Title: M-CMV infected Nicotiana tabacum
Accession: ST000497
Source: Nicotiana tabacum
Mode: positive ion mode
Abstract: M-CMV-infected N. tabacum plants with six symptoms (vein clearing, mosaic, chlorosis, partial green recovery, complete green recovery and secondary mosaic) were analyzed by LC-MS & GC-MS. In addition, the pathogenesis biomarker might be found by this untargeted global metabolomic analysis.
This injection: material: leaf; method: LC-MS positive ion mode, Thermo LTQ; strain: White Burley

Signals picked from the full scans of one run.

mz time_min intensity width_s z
359.4 3.69 3.9e4 2 -
840.4 3.69 2.0e4 3 -
478.5 3.69 1.3e4 6 -
379.4 3.69 4.2e4 2 -
230.1 3.69 4.1e4 2 -
378.2 3.69 3.9e4 2 -
845.4 3.69 2.4e4 2 -
377.3 3.69 2.0e4 3 -
388.3 3.69 1.8e4 3 -
325.4 3.69 1.8e4 2 -
231.2 3.69 1.3e4 12 -
505.5 3.69 1.3e4 3 -
236.2 3.71 6.5e4 3 -
162.1 3.71 3.5e4 3 -
306.3 3.71 3.3e4 4 -
364.3 3.71 3.3e4 3 -
145.0 3.71 2.4e4 3 -
309.2 3.71 2.3e4 3 -
241.1 3.71 2.3e4 2 -
686.4 3.71 1.6e4 3 -
346.2 3.71 1.3e4 3 -
659.2 3.72 3.2e4 2 -
330.2 3.72 1.7e4 7 -
317.3 3.72 2.8e4 2 -
318.2 3.72 2.5e4 3 -
339.3 3.72 2.4e4 2 -
340.3 3.72 1.8e4 3 -
534.0 3.72 1.3e4 3 -
468.4 3.73 2.8e4 2 1
276.2 3.74 1.6e4 5 -
387.9 3.75 6.5e4 1 -
393.4 3.75 6.3e4 2 1
360.2 3.75 4.0e4 4 -
370.4 3.75 1.9e4 4 -
270.2 3.75 3.6e4 2 -
262.1 3.75 3.0e4 3 -
271.3 3.75 2.2e4 9 -
365.4 3.75 1.9e4 5 -
471.5 3.75 1.5e4 4 -
275.2 3.75 1.4e4 2 -
104.0 3.76 3.1e4 91 -
303.5 3.76 2.6e4 3 -
263.2 3.76 1.7e4 2 -
284.3 3.76 1.7e4 3 -
176.1 3.77 4.7e4 3 -
242.1 3.77 2.7e4 3 -
401.6 3.77 2.5e4 2 1
247.2 3.77 1.6e4 4 -
838.5 3.78 4.2e4 2 -
861.6 3.78 3.7e4 2 1
345.3 3.78 2.4e4 3 -
239.2 3.78 2.2e4 3 -
350.4 3.78 1.6e4 3 -
158.2 3.78 1.5e4 15 -
536.2 3.78 1.3e4 5 -
521.5 3.78 6.4e4 3 -
295.9 3.78 4.8e4 5 -
105.1 3.78 3.8e4 9 -
278.5 3.78 3.4e4 6 -
148.0 3.78 2.1e4 23 -
241.2 3.78 2.0e4 3 -
331.3 3.78 2.0e4 3 -
544.3 3.78 1.9e4 3 -
295.2 3.79 3.7e4 5 -
192.1 3.79 2.5e4 4 -
362.3 3.79 2.3e4 2 -
451.3 3.79 2.2e4 3 -
143.1 3.79 2.1e4 44 -
125.0 3.79 1.6e4 47 -
160.1 3.80 2.3e4 10 -
179.3 3.80 2.0e4 4 -
264.2 3.80 1.4e4 3 -
225.1 3.80 5.1e4 3 -
86.3 3.80 2.7e4 3 -
493.5 3.81 2.3e4 2 -
373.4 3.81 2.3e4 3 -
321.2 3.82 4.8e4 2 -
492.5 3.82 3.0e4 2 -
423.4 3.82 2.7e4 2 -
855.4 3.82 1.6e4 3 -
580.4 3.82 1.3e4 2 -
168.0 3.83 6.6e4 3 -
300.1 3.83 4.1e4 2 -
283.3 3.83 2.3e4 3 -
856.2 3.83 1.9e4 3 1
107.0 3.83 1.6e4 20 -
149.2 3.83 6.3e4 3 -
183.0 3.83 5.2e4 4 -
298.2 3.83 2.1e4 3 -
290.2 3.83 1.8e4 2 -
430.2 3.83 1.7e4 2 -
297.1 3.83 1.4e4 13 -
408.2 3.83 1.3e4 10 -
166.2 3.84 4.5e4 3 -
246.1 3.84 1.7e4 5 -
91.0 3.85 5.7e4 51 -
295.6 3.85 4.4e4 2 -
251.2 3.85 1.8e4 2 -
273.2 3.85 1.6e4 4 -
258.1 3.85 4.0e4 3 -
345.3 3.85 2.8e4 2 -
382.4 3.85 2.4e4 2 -
384.4 3.85 2.1e4 3 -
377.1 3.86 7.5e4 3 -
259.1 3.86 5.2e4 2 -
319.1 3.86 5.1e4 2 1
376.2 3.86 4.5e4 2 -
94.2 3.86 3.4e4 84 -
383.4 3.86 3.1e4 2 -
115.0 3.86 1.9e4 31 -
361.3 3.86 1.8e4 4 -
534.0 3.86 1.7e4 4 -
360.3 3.86 1.6e4 3 -
539.4 3.86 1.5e4 2 -
375.4 3.86 1.4e4 7 -
266.2 3.86 1.3e4 9 -
232.0 3.87 3.4e4 7 -
445.5 3.87 3.3e4 3 1
237.1 3.87 2.5e4 4 -
318.4 3.87 2.1e4 2 -
335.3 3.87 1.7e4 4 -
850.4 3.87 1.3e4 5 -
186.1 3.88 5.1e4 11 -
218.1 3.88 4.6e4 5 -
392.2 3.88 2.9e4 5 -
837.8 3.88 2.2e4 3 1
315.2 3.88 1.4e4 5 -
823.2 3.89 4.3e4 2 1
313.3 3.89 4.2e4 2 -
821.1 3.89 3.4e4 3 1
314.2 3.89 1.6e4 3 -
554.4 3.89 1.6e4 5 1
843.5 3.89 1.5e4 3 1
265.4 3.89 1.4e4 6 -
479.4 3.90 5.2e4 2 1
472.4 3.90 1.5e4 3 -
312.3 3.90 1.4e4 3 -
856.3 3.90 1.4e4 3 -
955.9 3.90 2.4e4 2 -
250.1 3.91 5.3e4 2 -
373.3 3.91 4.0e4 3 1
395.4 3.91 3.4e4 2 1
372.5 3.91 2.7e4 3 -
133.0 3.91 2.1e4 56 -
82.4 3.91 1.8e4 6 -
80.2 3.91 1.4e4 20 -
619.9 3.91 1.4e4 2 -
456.5 3.91 1.3e4 5 -
171.2 3.92 7.6e4 3 -
105.1 3.92 5.0e4 4 -
390.5 3.92 3.4e4 3 -
473.3 3.92 3.1e4 4 -
216.2 3.92 2.5e4 8 -
518.3 3.92 1.6e4 3 -
391.2 3.93 5.0e4 52 -
389.4 3.93 4.8e4 2 -
467.7 3.93 3.9e4 3 -
193.2 3.93 3.7e4 3 -
413.4 3.93 2.3e4 4 -
511.3 3.93 2.1e4 3 -
170.1 3.93 1.9e4 32 -
956.6 3.93 1.6e4 5 -
519.1 3.93 2.3e4 2 1
414.3 3.93 1.3e4 5 -
319.2 3.94 4.4e4 3 -
362.2 3.94 2.5e4 2 -
363.2 3.94 1.9e4 3 -
823.5 3.94 1.8e4 2 1
336.1 3.94 1.7e4 3 -
364.2 3.94 1.6e4 4 -
477.5 3.95 2.2e4 2 1
341.3 3.95 2.0e4 3 -
476.4 3.95 1.8e4 7 -
317.3 3.95 6.6e4 2 -
318.3 3.95 5.9e4 2 -
333.3 3.95 4.0e4 2 -
357.4 3.95 3.9e4 2 -
355.4 3.95 3.8e4 3 -
316.3 3.95 3.8e4 2 -
340.3 3.95 2.8e4 2 -
339.3 3.95 2.7e4 2 -
543.4 3.95 2.4e4 2 -
179.2 3.95 2.3e4 21 -
358.3 3.95 1.7e4 2 -
356.4 3.96 7.3e4 2 -
352.1 3.96 5.6e4 2 1
278.5 3.96 3.7e4 2 -
188.1 3.96 2.9e4 18 -
544.0 3.96 2.7e4 3 1
421.2 3.96 2.6e4 3 -
334.2 3.96 2.6e4 2 -
430.3 3.96 2.5e4 2 -
332.4 3.96 1.6e4 3 -
542.6 3.96 1.6e4 3 -
310.2 3.96 1.5e4 3 -
441.1 3.96 1.4e4 4 -
415.3 3.96 1.4e4 5 -
398.9 3.97 6.6e4 2 1
306.0 3.97 3.9e4 2 -
305.2 3.97 3.8e4 7 -
238.2 3.97 3.7e4 2 -
442.4 3.97 2.1e4 4 -
490.0 3.97 1.8e4 3 -
293.4 3.97 1.8e4 4 -
463.4 3.97 2.2e4 3 -
489.3 3.97 1.8e4 4 -
524.4 3.97 1.6e4 3 1
307.2 3.97 1.5e4 2 -
338.2 3.97 1.3e4 9 -
218.1 3.98 5.0e4 2 -
214.1 3.98 1.7e4 3 -
520.0 3.98 1.5e4 2 -
401.3 3.99 2.0e4 3 -
497.2 3.99 1.8e4 3 -
402.3 3.99 1.6e4 4 -
496.2 3.99 1.6e4 3 -
406.3 3.99 1.5e4 6 -
474.1 3.99 1.3e4 3 -
464.3 3.99 1.3e4 5 -
605.2 4.00 6.5e4 2 1
624.3 4.00 5.8e4 1 -
528.2 4.00 3.8e4 2 -
821.6 4.00 3.0e4 3 -
620.0 4.00 2.7e4 3 -
621.1 4.00 2.6e4 1 -
221.1 4.00 2.4e4 4 -
529.1 4.00 2.3e4 2 -
405.2 4.00 2.1e4 3 -
267.2 4.00 1.5e4 3 -
530.3 4.00 1.5e4 3 -
262.2 4.00 5.8e4 2 1
323.2 4.00 3.7e4 2 -
527.5 4.00 3.2e4 3 -
299.3 4.00 2.2e4 3 -
404.2 4.00 2.0e4 3 -
336.2 4.00 1.8e4 3 -
386.3 4.00 1.6e4 3 -
495.7 4.00 1.4e4 3 -
86.3 4.01 2.9e4 9 -
294.3 4.01 1.9e4 9 -
449.3 4.02 1.5e4 3 -
430.5 4.02 1.4e4 2 -
398.2 4.02 1.4e4 4 -
522.5 4.02 1.3e4 2 -
282.1 4.02 5.2e4 2 -
366.2 4.02 2.4e4 1 -
226.2 4.02 2.3e4 3 -
313.3 4.02 1.5e4 5 -
225.2 4.03 6.5e4 2 -
247.2 4.03 2.9e4 3 -
147.1 4.05 2.4e4 36 -
101.0 4.05 2.0e4 25 -
413.4 4.05 2.0e4 7 -
459.0 4.05 2.0e4 4 -
476.0 4.05 3.9e4 3 -
246.1 4.05 3.5e4 3 -
459.2 4.05 3.2e4 3 -
481.4 4.05 2.9e4 4 -
369.4 4.05 1.8e4 5 -
482.4 4.05 1.7e4 13 -
533.7 4.05 1.7e4 3 -
836.6 4.05 1.4e4 3 -
475.2 4.05 1.3e4 3 -
368.3 4.06 3.3e4 4 -
876.2 4.06 2.2e4 2 1
347.2 4.06 2.0e4 5 -
622.0 4.06 1.8e4 3 -
804.9 4.06 1.5e4 8 -
841.4 4.06 1.5e4 3 1
867.2 4.06 1.3e4 4 -
318.3 4.07 6.0e4 2 -
317.2 4.07 4.2e4 2 -
340.4 4.07 4.1e4 2 1
292.2 4.07 3.2e4 7 -
339.3 4.07 3.2e4 2 -
806.5 4.07 2.5e4 2 -
334.2 4.07 2.3e4 2 -
132.1 4.07 1.9e4 58 -
805.6 4.07 1.9e4 4 -
335.3 4.07 1.5e4 7 -
861.4 4.07 1.3e4 4 -
308.2 4.08 5.1e4 5 -
192.0 4.08 4.3e4 2 -
346.2 4.08 3.7e4 5 -
175.1 4.08 1.6e4 3 -
373.4 4.08 2.5e4 4 -
418.4 4.08 1.7e4 2 1
454.4 4.08 1.5e4 6 -
981.5 4.09 2.7e4 2 1
327.4 4.09 1.3e4 2 -
130.1 4.10 2.1e4 6 -
297.2 4.10 1.9e4 9 -
282.2 4.10 1.6e4 3 -
837.3 4.11 4.2e4 6 -
235.1 4.11 3.3e4 3 -
242.1 4.11 2.3e4 4 -
840.3 4.11 2.2e4 3 1
269.2 4.11 1.7e4 3 -
904.0 4.11 1.4e4 3 -
874.4 4.11 1.3e4 2 -
843.5 4.12 7.5e4 2 1
404.4 4.12 3.8e4 3 -
268.2 4.12 2.7e4 2 -
227.1 4.12 2.7e4 4 -
837.0 4.12 2.6e4 6 -
405.5 4.12 1.8e4 4 -
243.2 4.12 1.5e4 3 -
447.3 4.12 1.3e4 4 -
821.4 4.13 6.7e4 3 -
299.3 4.13 6.3e4 2 -
315.3 4.13 3.1e4 3 -
473.6 4.13 2.0e4 2 -
320.3 4.13 1.7e4 2 -
253.3 4.13 1.6e4 2 -
528.2 4.13 1.4e4 2 1
191.1 4.14 3.7e4 3 -
452.3 4.14 2.2e4 2 1
536.2 4.14 1.5e4 13 -
492.4 4.16 1.9e4 3 -
248.1 4.16 1.6e4 4 -
363.3 4.16 1.5e4 5 -
85.1 4.16 3.2e4 72 -
233.2 4.16 2.2e4 5 -
127.1 4.16 1.7e4 34 -
251.3 4.16 1.5e4 4 -
394.3 4.16 1.5e4 2 -
258.1 4.16 1.3e4 5 -
305.2 4.17 4.1e4 4 -
525.5 4.17 4.0e4 2 1
92.1 4.17 2.8e4 35 -
757.7 4.17 2.5e4 2 -
752.1 4.18 6.0e4 3 1
86.4 4.18 4.8e4 4 -
299.3 4.18 4.4e4 2 -
295.2 4.18 3.9e4 3 -
389.3 4.18 3.7e4 2 -
216.2 4.18 3.4e4 3 -
309.3 4.18 3.1e4 2 -
531.3 4.18 3.0e4 2 1
293.4 4.18 2.9e4 3 -
970.3 4.18 2.9e4 3 -
584.1 4.18 2.4e4 1 1
238.2 4.18 2.1e4 2 -
411.4 4.18 2.0e4 2 -
991.6 4.18 1.8e4 2 1
968.6 4.18 1.5e4 4 -
277.3 4.18 1.5e4 3 -
374.3 4.18 1.5e4 3 -
877.7 4.18 1.3e4 3 -
345.4 4.18 1.3e4 3 -
575.4 4.18 1.3e4 5 -
241.2 4.19 5.9e4 2 -
805.3 4.19 5.4e4 2 1
353.2 4.19 4.5e4 2 -
827.5 4.19 2.5e4 3 1
129.1 4.19 1.8e4 13 -
537.1 4.19 1.3e4 3 -
368.3 4.20 1.9e4 3 -
373.3 4.20 1.8e4 3 -
849.5 4.20 1.4e4 2 -
591.3 4.21 5.7e4 1 -
300.3 4.21 3.1e4 2 -
454.3 4.21 2.4e4 2 -
556.6 4.21 2.2e4 2 -
594.3 4.21 1.5e4 2 -
407.2 4.22 7.1e4 2 -
402.1 4.22 6.7e4 2 1
218.0 4.22 6.3e4 2 -
226.1 4.22 3.4e4 3 -
341.5 4.22 2.6e4 4 -
347.2 4.22 2.3e4 2 -
553.5 4.22 3.4e4 3 -
804.6 4.22 1.8e4 4 -
250.1 4.23 6.9e4 2 -
217.1 4.23 6.6e4 2 -
194.1 4.23 4.3e4 3 -
255.1 4.23 3.2e4 3 -
523.4 4.23 3.1e4 2 -
412.4 4.23 2.8e4 2 -
458.2 4.23 2.3e4 3 -
254.1 4.23 2.2e4 3 -
460.3 4.23 1.3e4 2 -
390.2 4.24 3.8e4 2 -
522.4 4.24 2.9e4 3 -
987.0 4.24 2.3e4 2 -
295.1 4.24 1.7e4 5 -
274.1 4.24 1.7e4 5 -
388.1 4.24 1.6e4 2 -
273.3 4.24 1.5e4 3 -
763.3 4.24 1.5e4 3 -
332.1 4.24 1.4e4 3 -
853.3 4.24 1.3e4 5 -
749.7 4.24 1.3e4 3 -
260.1 4.24 5.6e4 3 1
275.9 4.24 2.4e4 3 -
257.1 4.24 1.7e4 3 -
544.4 4.24 1.4e4 3 1
265.2 4.24 1.3e4 3 -
309.2 4.25 5.2e4 2 -
310.2 4.25 2.0e4 3 -
